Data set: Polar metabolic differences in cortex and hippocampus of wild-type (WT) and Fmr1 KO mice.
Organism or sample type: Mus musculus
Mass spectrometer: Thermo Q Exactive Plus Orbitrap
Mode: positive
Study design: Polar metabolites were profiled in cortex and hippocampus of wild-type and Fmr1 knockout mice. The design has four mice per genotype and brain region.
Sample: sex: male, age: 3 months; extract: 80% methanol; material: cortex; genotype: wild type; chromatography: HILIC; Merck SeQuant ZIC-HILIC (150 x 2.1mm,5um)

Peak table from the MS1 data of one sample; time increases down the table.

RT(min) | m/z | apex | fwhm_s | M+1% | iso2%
14.70 | 840.597 | 4.4e4 | 7 | - | -
14.73 | 884.472 | 1.2e5 | 37 | - | -
14.73 | 158.083 | 1.0e5 | 29 | - | -
14.73 | 184.181 | 5.1e4 | 44 | - | -
14.73 | 172.112 | 4.9e4 | 15 | - | -
14.73 | 253.216 | 4.3e4 | 13 | - | -
14.75 | 933.719 | 3.6e5 | 15 | - | -
14.78 | 84.012 | 4.4e4 | 19 | - | -
14.78 | 112.095 | 4.2e4 | 19 | - | -
14.80 | 840.350 | 1.0e5 | 16 | - | -
14.80 | 96.958 | 6.2e4 | 86 | - | -
14.80 | 761.260 | 5.2e4 | 9 | - | -
14.80 | 172.097 | 4.2e4 | 28 | - | -
14.83 | 338.341 | 6.6e4 | 7 | - | -
14.83 | 111.117 | 5.1e4 | 34 | - | -
14.83 | 140.011 | 4.2e4 | 19 | - | -
14.83 | 97.065 | 3.8e4 | 26 | - | -
14.83 | 139.075 | 3.6e4 | 10 | - | -
14.85 | 840.448 | 1.9e5 | 6 | - | -
14.85 | 156.050 | 3.6e4 | 15 | - | -
14.87 | 933.497 | 1.6e5 | 25 | - | -
14.87 | 464.373 | 1.2e5 | 6 | - | -
14.87 | 884.945 | 1.1e5 | 13 | - | -
14.92 | 162.929 | 4.7e4 | 73 | - | -
14.92 | 98.072 | 4.2e4 | 12 | - | -
14.92 | 213.094 | 3.8e4 | 18 | - | -
14.95 | 202.922 | 4.6e4 | 23 | - | -
14.95 | 219.174 | 4.3e4 | 22 | - | -
14.97 | 130.123 | 4.9e4 | 10 | - | -
14.97 | 122.071 | 4.3e4 | 20 | - | -
14.97 | 222.112 | 3.6e4 | 9 | - | -
15.00 | 884.999 | 6.8e4 | 10 | - | -
15.00 | 233.968 | 4.3e4 | 10 | - | -
15.02 | 693.531 | 5.4e4 | 9 | - | -
15.02 | 99.092 | 5.3e4 | 34 | - | -
15.02 | 169.134 | 4.3e4 | 13 | - | -
15.07 | 933.941 | 2.2e5 | 7 | - | -
15.07 | 884.945 | 1.4e5 | 12 | - | -
15.07 | 934.158 | 7.6e4 | 10 | - | -
15.07 | 175.131 | 3.9e4 | 20 | - | -
